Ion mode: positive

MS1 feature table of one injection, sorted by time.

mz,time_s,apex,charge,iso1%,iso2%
147.971,521,9.1e0,-,-,-
139.988,521,2.2e1,-,-,-
242.889,521,5.1e0,-,-,-
453.821,522,2.0e0,-,-,-
169.979,522,2.2e1,-,-,-
143.963,523,1.9e1,-,-,-
182.982,523,2.2e1,-,-,-
137.994,523,5.1e0,-,-,-
201.008,524,1.0e1,-,-,-
274.284,524,3.0e0,-,-,-
241.888,524,2.5e1,-,-,-
159.972,524,1.1e1,-,-,-
112.958,524,1.1e1,-,-,-
176.970,524,6.1e0,-,-,-
155.971,525,9.1e0,-,-,-
128.027,525,3.0e0,-,-,-
110.516,525,5.1e0,-,-,-
242.899,525,5.1e0,-,-,-
139.988,526,2.7e1,-,-,-
100.015,526,8.1e0,-,-,-
113.057,526,2.0e0,-,-,-
153.008,527,6.1e0,-,-,-
113.015,528,1.0e1,-,-,-
101.072,528,6.1e0,-,-,-
185.990,528,6.1e0,-,-,-
358.838,528,3.0e0,-,-,-
102.097,528,7.1e0,-,-,-
114.021,528,6.1e0,-,-,-
124.954,529,3.0e0,-,-,-
144.982,529,5.1e0,-,-,-
111.985,530,2.5e1,-,-,-
112.518,530,8.0e0,-,-,-
100.510,530,2.5e1,-,-,-
111.521,530,2.1e1,-,-,-
138.993,530,4.1e0,-,-,-
259.900,531,5.1e0,-,-,-
130.010,532,1.2e1,-,-,-
245.887,532,4.8e0,-,-,-
131.973,533,5.1e0,-,-,-
182.979,534,2.0e1,-,-,-
159.964,534,1.7e1,-,-,-
139.989,534,2.7e1,-,-,-
154.992,535,2.4e1,-,-,-
112.520,535,1.0e1,-,-,-
129.951,535,5.1e0,-,-,-
114.974,536,1.2e1,-,-,-
199.997,536,6.1e0,-,-,-
102.035,536,4.3e0,-,-,-
111.986,536,2.2e1,-,-,-
101.073,536,5.1e0,-,-,-
167.989,536,3.0e0,-,-,-
303.890,537,1.5e1,-,-,-
102.011,537,5.9e0,-,-,-
102.091,538,7.1e0,-,-,-
144.984,539,8.1e0,-,-,-
129.951,539,5.1e0,-,-,-
170.975,539,3.0e0,-,-,-
386.903,539,2.0e0,-,-,-
467.242,539,1.6e1,-,-,-
242.895,539,6.1e0,-,-,-
179.002,539,3.6e0,-,-,-
184.989,540,1.8e1,-,-,-
486.103,540,2.8e1,1,48,-
111.523,540,1.7e1,-,-,-
187.960,540,6.1e0,-,-,-
420.826,540,2.0e0,-,-,-
491.130,541,7.0e0,-,-,-
321.046,541,6.3e0,-,-,-
267.124,541,3.0e1,-,-,-
142.968,541,6.2e0,-,-,-
119.051,541,6.1e0,-,-,-
111.986,542,1.9e1,-,-,-
369.180,542,1.3e1,-,-,-
137.966,542,8.1e0,-,-,-
121.066,542,3.3e1,-,-,-
100.015,543,9.1e0,-,-,-
127.968,543,6.4e0,-,-,-
142.985,543,5.1e0,-,-,-
193.085,543,3.0e0,-,-,-
143.962,544,1.7e1,-,-,-
129.066,544,3.0e0,-,-,-
281.108,544,1.2e1,-,-,-
147.975,544,7.1e0,-,-,-
156.973,545,1.6e1,-,-,-
102.012,545,7.7e0,-,-,-
144.979,545,5.1e0,-,-,-
301.915,545,4.1e0,-,-,-
486.095,546,2.3e1,-,-,-
126.960,546,1.0e1,-,-,-
115.969,546,2.5e1,-,-,-
111.984,546,2.2e1,-,-,-
113.011,546,8.1e0,-,-,-
163.990,546,4.1e0,-,-,-
466.230,547,3.0e1,-,-,-
111.521,547,2.0e1,-,-,-
101.065,547,4.1e0,-,-,-
182.978,547,2.1e1,-,-,-
129.957,547,4.1e0,-,-,-
239.894,547,3.0e0,-,-,-
488.270,548,1.1e1,-,-,-
243.892,548,7.1e0,-,-,-
149.026,548,6.1e0,-,-,-
355.165,548,3.0e0,-,-,-
419.236,548,2.3e1,-,-,-
154.995,548,2.1e1,-,-,-
156.966,548,1.9e1,-,-,-
201.017,549,1.1e1,-,-,-
138.973,549,6.1e0,-,-,-
241.889,549,2.8e1,-,-,-
389.187,549,1.5e1,-,-,-
140.997,549,1.1e1,-,-,-
487.092,549,1.0e1,-,-,-
117.960,549,1.0e1,-,-,-
222.058,549,4.1e0,-,-,-
184.989,550,2.1e1,-,-,-
112.515,550,8.0e0,-,-,-
139.990,551,2.6e1,-,-,-
204.971,551,6.9e0,-,-,-
100.012,551,5.1e0,-,-,-
103.962,551,3.0e0,-,-,-
101.069,552,1.3e1,-,-,-
165.984,552,8.7e0,-,-,-
355.165,552,3.0e0,-,-,-
467.233,553,1.1e1,-,-,-
131.968,553,6.1e0,-,-,-
158.006,553,1.6e1,-,-,-
112.521,554,1.1e1,-,-,-
102.127,554,6.5e0,-,-,-
146.981,554,5.9e0,-,-,-
111.525,554,1.2e1,-,-,-
145.967,554,9.8e0,-,-,-
100.510,555,2.6e1,-,-,-
125.974,555,5.6e0,-,-,-
440.114,555,3.0e0,-,-,-
127.037,555,3.0e0,-,-,-
154.995,556,2.3e1,-,-,-
143.040,556,3.3e0,-,-,-
446.262,556,3.0e0,-,-,-
105.071,556,2.6e1,-,-,-
119.050,556,3.0e0,-,-,-
159.969,557,1.7e1,-,-,-
433.265,557,1.1e1,-,-,-
109.021,557,4.1e0,-,-,-
128.036,557,3.0e0,-,-,-
142.964,558,9.1e0,-,-,-
127.966,558,3.0e0,-,-,-
143.964,558,1.9e1,-,-,-
242.894,559,7.1e0,-,-,-
260.888,559,5.1e0,-,-,-
110.020,559,3.2e1,-,-,-
171.999,559,1.8e1,-,-,-
153.984,559,6.1e0,-,-,-
169.977,560,1.8e1,-,-,-
101.505,560,6.1e0,-,-,-
361.819,560,2.0e0,-,-,-
143.038,560,5.3e0,-,-,-
228.266,560,4.1e0,-,-,-
117.942,561,1.3e1,-,-,-
102.510,561,5.7e0,-,-,-
156.971,562,1.6e1,-,-,-
140.995,562,1.3e1,-,-,-
110.019,562,3.4e1,-,-,-
114.971,562,1.0e1,-,-,-
245.850,563,3.0e0,-,-,-
185.990,564,6.1e0,-,-,-
166.980,564,3.0e0,-,-,-
137.965,564,3.0e0,-,-,-
111.986,564,2.5e1,-,-,-
241.892,564,2.5e1,-,-,-
109.519,564,3.0e0,-,-,-
241.887,565,2.6e1,-,-,-
100.018,565,8.1e0,-,-,-
111.521,566,1.7e1,-,-,-
112.519,566,8.1e0,-,-,-
142.965,567,1.2e1,-,-,-
102.088,567,6.6e0,-,-,-
171.998,568,1.9e1,-,-,-
113.013,568,8.1e0,-,-,-
111.524,568,1.7e1,-,-,-
140.995,569,1.2e1,-,-,-
182.189,569,6.1e0,-,-,-
139.994,569,2.2e1,-,-,-
112.516,570,1.3e1,-,-,-
109.524,572,3.0e0,-,-,-
102.098,572,5.9e0,-,-,-
171.993,573,1.0e1,-,-,-
201.010,573,1.0e1,-,-,-
185.996,573,7.1e0,-,-,-
131.971,573,6.1e0,-,-,-
111.520,573,1.9e1,-,-,-
114.018,573,4.1e0,-,-,-
170.976,574,4.1e0,-,-,-
112.960,575,1.9e1,-,-,-
143.965,576,1.9e1,-,-,-
101.075,576,6.1e0,-,-,-
124.960,576,9.1e0,-,-,-
243.889,576,8.1e0,-,-,-
185.992,576,6.1e0,-,-,-
139.988,577,2.5e1,-,-,-
241.890,577,2.5e1,-,-,-
